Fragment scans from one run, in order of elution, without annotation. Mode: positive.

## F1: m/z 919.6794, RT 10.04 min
157.108:4 158.965:5 216.922:9 218.914:6 226.949:27 255.055:4 305.086:4 311.114:8 333.092:4 336.933:3 351.076:4 472.903:4 542.497:4 588.523:5 589.501:3 601.422:6 715.524:4 725.560:6 848.587:6 848.657:18 849.538:4 849.659:13 850.623:4 850.663:4 850.717:4 917.528:4 917.629:16 919.685:100

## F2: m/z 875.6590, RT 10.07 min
135.000:8 158.942:8 192.918:5 200.948:8 216.878:6 216.922:16 218.911:7 226.946:21 233.074:7 243.945:6 270.973:13 294.946:6 373.156:5 464.913:5 466.901:5 543.491:5 588.465:6 588.522:10 601.416:15 602.421:6 669.398:7 725.534:9 740.534:7 741.527:10 742.537:11 742.574:8 873.696:7 875.652:100

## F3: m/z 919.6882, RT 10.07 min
158.964:20 216.923:26 218.904:14 226.880:7 226.950:36 270.983:18 294.943:7 305.102:10 312.117:6 351.094:6 352.902:9 395.208:7 472.888:7 542.476:17 588.505:13 643.396:6 666.492:9 725.555:9 848.562:9 848.652:45 849.675:22 850.670:18 851.672:13 871.628:6 917.492:8 917.559:9 917.637:29 919.676:100

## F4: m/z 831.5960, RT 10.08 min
135.003:13 146.975:4 158.963:12 184.065:5 200.947:4 202.993:7 216.922:12 218.922:7 226.951:23 253.138:3 270.974:16 297.000:4 325.200:4 352.903:6 356.990:4 404.790:4 431.925:4 544.283:4 644.398:4 666.478:5 693.490:4 693.532:7 719.469:16 720.490:10 725.547:4 760.559:5 761.557:5 831.597:100

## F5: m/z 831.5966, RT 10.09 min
134.996:7 158.963:11 184.076:4 216.923:13 218.919:6 226.949:26 270.975:3 285.099:4 294.925:5 325.190:3 326.193:4 352.898:9 362.930:6 393.228:7 430.892:5 608.352:4 630.239:3 693.548:7 694.541:7 695.571:3 719.477:10 720.467:5 720.509:4 759.529:5 828.646:5 829.584:5 829.626:3 831.608:100

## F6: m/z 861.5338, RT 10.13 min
107.972:3 146.973:7 158.961:31 159.962:3 198.118:3 200.944:3 216.923:5 218.935:3 226.950:100 227.949:5 294.941:7 315.006:6 355.895:3 382.979:3 542.396:3 542.489:12 543.494:9 588.554:3 589.534:8 590.541:11 666.378:5 666.485:30 667.430:7 667.494:14 725.555:15 726.524:8 726.576:7 727.495:4

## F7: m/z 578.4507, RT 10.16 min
109.098:3 135.003:3 147.111:3 158.958:6 161.120:4 207.085:3 210.108:100 211.107:9 261.244:3 278.281:7 306.926:3 340.334:3 369.355:3 576.454:3 578.449:21

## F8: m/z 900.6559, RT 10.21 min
146.985:6 158.961:11 165.028:5 176.059:6 216.927:12 226.952:33 314.018:5 354.902:7 719.546:6 729.580:5 771.454:5 830.530:6 832.464:7 832.670:100 833.531:5 833.666:61 834.660:15 856.647:5

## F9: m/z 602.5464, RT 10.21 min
134.018:4 135.002:16 158.973:4 216.922:5 226.910:4 226.956:7 232.090:5 233.078:15 237.105:14 243.947:4 270.974:4 388.712:4 560.418:4 602.552:100

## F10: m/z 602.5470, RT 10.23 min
135.000:12 158.958:7 176.067:4 192.106:4 192.922:3 226.947:11 233.076:5 237.111:16 260.951:3 270.954:4 602.548:100

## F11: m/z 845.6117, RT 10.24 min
146.981:11 158.955:4 200.953:5 207.099:8 217.087:5 226.948:22 235.083:5 235.101:7 251.099:5 270.981:5 279.085:16 297.100:19 298.103:9 380.005:5 597.488:5 602.507:5 666.451:5 673.386:5 673.452:9 674.447:5 735.474:6 776.505:6 785.573:9 786.604:9 842.518:6 842.632:6 843.671:12 845.616:100

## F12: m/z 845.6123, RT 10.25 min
135.005:9 200.942:8 207.100:12 226.919:6 226.948:32 235.088:7 252.098:6 279.090:31 297.094:23 336.919:6 339.195:5 366.882:5 504.969:5 621.324:5 673.468:8 733.442:6 733.482:15 734.488:11 785.529:6 785.563:9 785.601:9 786.572:6 842.640:12 842.685:11 843.586:8 843.625:14 843.677:9 845.612:100

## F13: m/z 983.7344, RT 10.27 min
158.955:4 226.915:4 226.950:28 244.977:4 264.228:4 270.975:4 315.003:4 372.979:3 413.271:4 430.909:4 518.256:3 574.871:5 575.280:4 647.881:3 666.483:9 725.533:7 725.572:4 845.544:4 845.611:6 845.656:4 848.601:5 848.658:6 983.734:100

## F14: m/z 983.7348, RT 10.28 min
157.122:4 158.959:6 178.973:3 216.923:9 226.952:26 260.959:5 270.962:4 274.230:3 294.920:4 294.943:3 336.934:6 350.199:3 362.906:4 395.060:3 472.907:6 488.782:3 542.471:4 618.960:3 644.879:4 673.502:3 717.466:4 725.538:4 726.503:4 726.570:5 848.633:6 849.651:4 895.241:3 983.742:100

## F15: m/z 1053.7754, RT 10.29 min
104.108:4 118.973:5 135.008:5 156.971:4 158.962:10 200.948:5 226.947:25 247.024:4 270.980:7 294.936:6 338.972:4 352.875:5 362.938:5 406.947:4 430.915:8 507.012:4 518.825:4 543.514:4 593.016:4 641.848:4 648.822:4 666.491:6 667.470:4 725.546:9 726.559:7 848.610:6 984.701:4 1053.780:100

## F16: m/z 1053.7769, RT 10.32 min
134.997:6 200.941:7 216.912:8 226.912:10 226.948:25 251.048:5 270.977:18 294.927:6 310.282:6 326.880:5 352.238:5 393.886:6 398.956:5 430.906:7 506.899:5 542.498:11 597.490:7 602.559:5 725.530:7 726.526:8 848.666:6 1053.782:100

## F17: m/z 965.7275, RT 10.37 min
135.002:1 158.962:4 200.954:1 216.925:3 226.947:9 270.979:3 271.979:1 309.282:2 310.281:3 352.889:3 354.891:2 362.927:3 420.878:2 421.898:1 423.942:1 430.911:4 542.485:1 558.875:1 558.926:1 666.477:1 667.500:1 725.555:1 767.447:2 826.560:1 832.656:4 833.662:1 833.703:2 965.729:100

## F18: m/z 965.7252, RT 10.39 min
158.961:3 200.937:1 200.953:2 226.950:15 284.911:1 286.939:2 294.930:2 309.270:5 310.282:1 312.280:2 352.887:1 362.930:3 393.185:1 420.870:3 422.879:2 472.920:1 488.846:1 669.464:1 718.784:1 725.566:2 727.576:2 760.541:1 826.221:1 830.376:1 832.652:4 833.646:1 850.701:1 965.725:100

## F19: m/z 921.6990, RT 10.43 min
135.002:1 158.962:3 195.125:1 200.940:1 226.920:2 226.951:9 270.974:1 310.277:1 312.161:1 362.929:2 379.913:2 388.938:1 430.920:1 448.950:2 498.905:1 540.891:1 666.478:2 721.579:1 725.500:1 725.551:2 726.556:1 850.677:2 851.619:1 852.684:1 854.648:1 856.487:1 919.732:1 921.702:100

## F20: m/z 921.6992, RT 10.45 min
120.000:1 135.001:1 158.957:2 180.144:1 200.950:1 226.950:7 268.934:1 270.946:1 310.922:1 342.890:1 362.915:2 379.925:1 380.946:2 446.802:1 447.916:1 448.942:1 532.909:1 543.494:1 556.782:1 666.484:1 721.567:1 722.566:1 847.586:1 848.354:1 850.663:1 856.471:1 918.671:1 921.699:100

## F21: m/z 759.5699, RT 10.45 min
135.003:3 148.003:4 158.961:6 184.049:5 184.072:13 200.936:5 216.907:10 218.922:4 226.950:28 260.947:3 270.979:5 285.001:3 294.936:3 352.890:7 389.194:7 391.210:7 393.207:4 517.313:3 535.323:8 647.374:4 647.445:21 648.438:12 649.435:3 688.620:4 692.551:3 757.491:3 757.553:4 759.573:100

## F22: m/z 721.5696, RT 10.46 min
134.980:5 135.000:8 146.975:11 158.958:8 176.023:6 200.949:8 216.921:8 226.925:5 226.952:21 243.939:9 244.977:23 270.974:6 335.209:5 338.292:3 351.177:5 351.216:14 352.206:6 353.146:8 353.224:100 354.236:24 355.221:5 435.279:4 542.488:30 666.478:16 718.571:5 719.507:6 719.555:16 721.576:64

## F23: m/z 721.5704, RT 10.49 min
134.996:9 146.980:15 158.964:10 200.952:8 219.214:4 226.947:27 243.943:8 244.976:8 270.976:5 314.999:4 335.202:7 337.250:5 351.123:5 351.191:10 352.141:6 352.184:6 353.154:5 353.225:100 354.186:5 354.229:29 369.350:7 542.484:33 543.485:5 654.564:4 666.487:23 718.550:4 719.553:19 721.574:67

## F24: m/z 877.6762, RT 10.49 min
132.982:2 135.007:2 152.067:3 158.962:10 200.949:10 216.922:2 226.895:2 226.948:11 265.942:2 270.951:3 270.978:8 294.903:2 336.880:3 336.917:3 404.910:2 420.887:2 447.902:2 498.218:2 540.826:2 540.903:2 666.483:3 722.554:2 725.555:6 744.863:2 807.628:2 809.646:2 877.672:100

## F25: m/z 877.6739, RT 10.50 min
134.997:2 158.959:6 200.951:7 226.946:8 265.945:1 270.974:5 294.947:1 309.279:2 336.929:3 352.878:1 378.903:1 404.914:3 406.936:2 430.886:2 467.974:2 626.590:1 666.487:1 675.537:1 686.430:1 725.548:2 806.652:2 808.663:1 875.662:1 877.672:100

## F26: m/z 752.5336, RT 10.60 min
135.002:8 176.066:3 184.072:4 216.918:3 226.950:8 270.980:3 430.910:2 569.481:3 616.351:2 616.405:5 616.560:100 617.429:2 617.570:52 618.577:16 619.558:2 693.355:2 709.229:2 709.379:56 710.382:32 711.290:7 711.383:34 712.384:16 713.390:6 749.595:2 750.418:5 750.543:3 750.603:2 752.524:4

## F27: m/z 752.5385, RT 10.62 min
135.003:3 146.982:3 184.074:4 216.920:2 226.949:4 286.965:2 526.258:4 527.258:2 616.563:100 617.463:4 617.566:34 618.474:2 618.570:10 693.360:3 694.312:2 695.349:2 709.157:4 709.223:8 709.375:100 710.258:4 710.378:53 711.121:4 711.197:2 711.381:67 712.382:26 713.386:8 750.395:5

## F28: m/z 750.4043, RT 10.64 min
135.000:5 184.069:2 226.941:3 270.980:4 547.466:3 616.563:63 617.554:16 693.344:3 709.381:100 710.198:3 710.270:5 710.379:42 711.227:3 711.376:46 712.278:4 712.380:18 713.389:2 748.580:4 750.411:5

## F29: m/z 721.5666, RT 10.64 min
95.079:5 146.976:7 147.120:6 158.954:7 200.958:12 202.987:5 211.084:5 216.920:8 226.944:14 243.942:6 244.970:7 270.963:5 310.967:6 337.235:10 351.194:10 353.132:6 353.227:100 354.239:8 355.189:11 356.181:5 380.952:7 542.493:34 666.445:15 666.487:26 717.495:5 719.488:7 719.553:18 721.576:68

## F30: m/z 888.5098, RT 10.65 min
135.002:7 158.963:47 200.950:4 216.922:4 226.950:100 227.956:4 228.957:5 270.982:5 294.906:4 294.942:8 526.261:3 588.485:3 616.516:6 616.565:11 617.559:5 618.567:3 668.573:3 725.547:3 751.573:3 820.610:3 820.666:15 821.654:10

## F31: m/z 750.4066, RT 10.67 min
134.985:4 135.000:7 146.980:3 158.960:5 216.923:3 226.949:22 270.979:9 382.218:3 568.497:3 616.559:56 617.421:3 617.548:21 618.578:3 692.488:4 693.359:4 695.346:4 709.377:100 710.205:4 710.289:5 710.383:40 711.250:4 711.318:14 711.374:55 712.388:22 713.377:4 731.569:4 747.589:5 748.615:4

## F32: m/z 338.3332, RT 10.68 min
135.001:20 139.113:6 177.162:5 277.071:7 279.074:100 280.057:7 280.088:14 297.083:28 298.066:6 299.093:7

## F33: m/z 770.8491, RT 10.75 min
158.961:13 226.949:100 227.945:4 270.980:5 294.935:6 301.199:2 322.214:2 362.920:11 367.102:2 401.231:6 404.238:2 430.889:3 430.919:7 701.556:5 703.561:14 704.482:4 704.567:5 705.498:2 705.569:6

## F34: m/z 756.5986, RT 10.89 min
148.007:9 158.958:11 184.072:32 212.994:7 216.902:8 216.925:7 226.951:33 323.218:9 389.224:20 437.192:7 486.255:8 487.269:7 617.554:18 618.587:9 686.550:7 686.615:24 687.526:9 688.494:14 688.539:15 688.627:100 689.425:8 689.537:16 689.626:64 690.599:13 690.638:11 691.536:10 692.560:11 710.593:8

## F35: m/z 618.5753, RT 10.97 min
135.001:10 200.955:10 226.952:7 227.973:7 236.235:8 238.252:8 243.943:8 249.094:10 266.285:12 270.960:8 393.963:8 413.940:7 415.977:11 476.000:8 477.993:13 538.041:8 539.951:7 540.019:24 540.998:7 558.030:8 616.555:24 618.577:100

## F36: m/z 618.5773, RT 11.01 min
140.975:14 158.964:20 176.071:14 226.956:13 250.252:17 250.998:18 252.160:16 264.267:21 270.981:16 284.283:14 288.102:12 329.962:14 393.971:13 413.973:15 457.999:12 540.004:48 557.970:14 558.030:27 616.509:12 616.545:25 616.589:30 618.581:100

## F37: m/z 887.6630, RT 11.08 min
158.964:32 180.996:5 198.965:5 200.940:7 226.949:43 232.914:5 243.939:6 270.970:6 294.934:9 310.934:5 354.895:6 362.924:6 407.979:5 412.848:5 470.930:5 666.502:5 687.221:5 753.491:5 775.493:5 775.529:6 776.517:7 887.663:100

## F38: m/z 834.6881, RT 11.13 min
135.969:4 158.965:36 226.951:100 227.939:6 243.941:6 270.973:8 287.135:4 288.155:5 294.923:10 294.947:11 362.926:32 380.919:4 399.207:4 430.912:23 498.886:6 701.540:5 705.588:4 834.683:41

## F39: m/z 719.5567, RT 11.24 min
107.951:6 134.996:16 158.962:5 175.034:8 176.064:7 184.061:6 200.947:14 226.948:39 242.906:5 243.938:11 244.001:5 244.967:12 270.977:14 314.983:5 349.198:5 351.208:73 352.212:26 353.229:18 362.931:5 381.225:5 514.978:5 717.524:13 717.579:11 719.554:100

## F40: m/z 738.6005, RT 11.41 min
226.946:5 367.209:8 367.245:4 368.192:3 368.234:3 373.200:2 670.420:3 670.479:6 670.609:100 671.496:4 671.620:58 672.622:11 673.615:5 735.507:3 735.573:6 736.521:3 736.580:5

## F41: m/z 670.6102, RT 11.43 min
226.951:1 670.610:100

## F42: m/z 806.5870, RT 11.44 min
184.070:2 367.247:2 670.609:100 671.612:40 672.613:11

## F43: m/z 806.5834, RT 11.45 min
670.606:100 671.609:43 672.611:12

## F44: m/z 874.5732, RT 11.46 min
158.961:100 226.949:86 227.955:8 670.507:2 670.615:23 671.605:11 672.607:4

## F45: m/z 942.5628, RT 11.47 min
158.960:24 226.949:100 227.944:3 294.938:8 670.608:12 671.612:8 672.586:2 672.624:2

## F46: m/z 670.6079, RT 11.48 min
670.324:1 670.358:1 670.607:100

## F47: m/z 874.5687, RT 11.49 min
158.918:2 158.962:100 159.964:5 226.949:97 227.955:4 670.606:29 671.544:2 671.610:12 672.581:2 672.620:4

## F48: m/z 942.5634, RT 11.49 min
158.961:26 226.949:100 227.953:4 228.963:3 294.936:10 670.614:15 671.621:10

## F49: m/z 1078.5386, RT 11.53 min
158.964:13 226.949:100 227.960:2 294.939:14 362.921:18 430.899:6 670.621:2

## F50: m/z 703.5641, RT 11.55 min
124.993:4 158.959:15 160.962:2 184.072:100 185.073:3 226.949:72 227.957:4 294.933:4 317.218:4 319.165:2 319.227:4 321.239:10 333.145:2 333.197:7 334.991:2 335.215:46 336.198:3 336.223:7 337.133:2 337.230:23 338.238:2 362.894:3 362.931:7 701.553:8 703.561:47

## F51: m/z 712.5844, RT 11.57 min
226.948:8 239.089:4 644.342:3 644.442:3 644.593:100 645.514:7 645.599:43 646.598:14 675.595:3

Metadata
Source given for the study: animalia
MS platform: maXis
Preparation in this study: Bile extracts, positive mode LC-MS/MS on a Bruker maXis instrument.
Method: positive mode LC-MS/MS, maXis
Material: bile
Study: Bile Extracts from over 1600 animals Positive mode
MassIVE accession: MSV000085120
